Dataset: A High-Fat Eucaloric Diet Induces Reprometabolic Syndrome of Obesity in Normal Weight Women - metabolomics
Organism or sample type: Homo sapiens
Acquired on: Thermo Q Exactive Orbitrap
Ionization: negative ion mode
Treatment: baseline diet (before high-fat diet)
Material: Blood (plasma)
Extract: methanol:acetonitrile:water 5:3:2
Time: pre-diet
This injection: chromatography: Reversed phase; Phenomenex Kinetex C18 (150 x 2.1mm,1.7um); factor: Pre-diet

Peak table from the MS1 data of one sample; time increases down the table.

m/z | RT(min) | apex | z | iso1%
379.297 | 2.99 | 2.3e5 | - | -
226.073 | 2.99 | 2.3e5 | - | -
195.067 | 2.99 | 2.2e5 | - | -
229.121 | 2.99 | 2.1e5 | - | -
689.522 | 2.99 | 2.1e5 | - | -
199.062 | 2.99 | 2.0e5 | - | -
346.286 | 2.99 | 2.0e5 | - | -
175.098 | 2.99 | 1.9e5 | - | -
235.074 | 2.99 | 1.9e5 | - | -
393.313 | 2.99 | 1.8e5 | - | -
179.093 | 2.99 | 1.8e5 | - | -
415.308 | 2.99 | 1.7e5 | - | -
199.098 | 2.99 | 1.6e5 | - | -
267.100 | 2.99 | 1.6e5 | - | -
84.019 | 2.99 | 1.5e5 | - | -
149.054 | 2.99 | 1.4e5 | - | -
214.084 | 2.99 | 1.4e5 | - | -
365.281 | 2.99 | 1.4e5 | - | -
268.095 | 2.99 | 1.4e5 | - | -
418.308 | 2.99 | 1.4e5 | - | -
145.059 | 2.99 | 1.2e5 | - | -
131.060 | 2.99 | 1.2e5 | - | -
343.267 | 2.99 | 1.2e5 | - | -
94.028 | 2.99 | 1.2e5 | - | -
190.109 | 2.99 | 1.1e5 | - | -
215.093 | 2.99 | 1.1e5 | - | -
465.359 | 2.99 | 1.1e5 | - | -
213.078 | 2.99 | 1.1e5 | - | -
795.575 | 2.99 | 9.6e4 | - | -
139.061 | 2.99 | 9.4e4 | - | -
265.096 | 2.99 | 8.3e4 | - | -
219.088 | 2.99 | 1.5e5 | - | -
154.040 | 2.99 | 9.5e4 | - | -
833.619 | 3.00 | 4.4e5 | 1 | 54
119.035 | 3.00 | 4.1e5 | - | -
115.014 | 3.00 | 3.8e5 | - | -
242.176 | 3.00 | 3.3e5 | - | -
591.464 | 3.00 | 2.9e5 | 1 | 49
157.122 | 3.00 | 2.9e5 | - | -
443.357 | 3.00 | 1.7e5 | - | -
757.646 | 3.00 | 1.3e5 | - | -
112.998 | 3.00 | 1.2e5 | - | -
102.008 | 3.00 | 9.6e4 | - | -
491.375 | 3.00 | 8.8e4 | - | -
128.009 | 3.00 | 8.6e4 | - | -
349.236 | 3.01 | 3.9e5 | - | -
449.364 | 3.01 | 2.4e5 | - | -
179.057 | 3.01 | 2.0e5 | - | -
248.080 | 3.01 | 1.5e5 | - | -
117.931 | 3.01 | 1.5e5 | - | -
375.269 | 3.01 | 1.2e5 | - | -
141.019 | 3.01 | 1.2e5 | - | -
115.075 | 3.01 | 1.0e5 | - | -
97.003 | 3.02 | 2.4e5 | - | -
535.353 | 3.02 | 1.0e5 | - | -
841.580 | 3.03 | 1.1e5 | - | -
97.328 | 3.03 | 7.3e4 | - | -
702.542 | 3.03 | 6.7e4 | - | -
116.934 | 3.04 | 1.8e5 | - | -
637.560 | 3.04 | 1.1e5 | - | -
160.087 | 3.04 | 7.4e4 | - | -
876.576 | 3.04 | 6.7e4 | - | -
671.297 | 3.04 | 6.2e4 | - | -
117.923 | 3.04 | 5.0e4 | - | -
267.233 | 3.05 | 1.5e5 | - | -
479.374 | 3.05 | 1.3e5 | - | -
240.089 | 3.05 | 8.8e4 | - | -
206.076 | 3.05 | 8.4e4 | - | -
245.116 | 3.05 | 7.9e4 | - | -
389.330 | 3.05 | 1.3e5 | - | -
521.390 | 3.05 | 9.1e4 | - | -
119.035 | 3.06 | 4.6e5 | - | -
303.112 | 3.06 | 9.6e4 | - | -
137.082 | 3.06 | 8.2e4 | - | -
112.039 | 3.06 | 7.4e4 | - | -
267.100 | 3.06 | 6.6e4 | - | -
85.028 | 3.06 | 5.7e4 | - | -
672.353 | 3.08 | 1.2e5 | - | -
785.671 | 3.08 | 1.2e5 | - | -
474.388 | 3.08 | 1.0e5 | - | -
375.319 | 3.08 | 9.8e4 | - | -
658.338 | 3.08 | 8.5e4 | - | -
160.936 | 3.08 | 6.5e4 | - | -
155.001 | 3.08 | 4.0e5 | - | -
791.565 | 3.08 | 1.9e5 | - | -
594.376 | 3.08 | 1.5e5 | - | -
140.985 | 3.08 | 1.2e5 | - | -
890.593 | 3.08 | 1.2e5 | - | -
116.893 | 3.08 | 1.1e5 | - | -
365.219 | 3.08 | 9.8e4 | - | -
817.580 | 3.08 | 7.3e4 | - | -
517.390 | 3.08 | 7.2e4 | - | -
329.270 | 3.08 | 6.7e4 | - | -
802.561 | 3.09 | 8.6e4 | - | -
207.088 | 3.09 | 8.4e4 | - | -
493.390 | 3.09 | 2.0e5 | - | -
701.595 | 3.10 | 4.0e5 | 1 | 48
362.286 | 3.10 | 2.3e5 | - | -
777.549 | 3.10 | 1.6e5 | - | -
657.336 | 3.10 | 1.5e5 | - | -
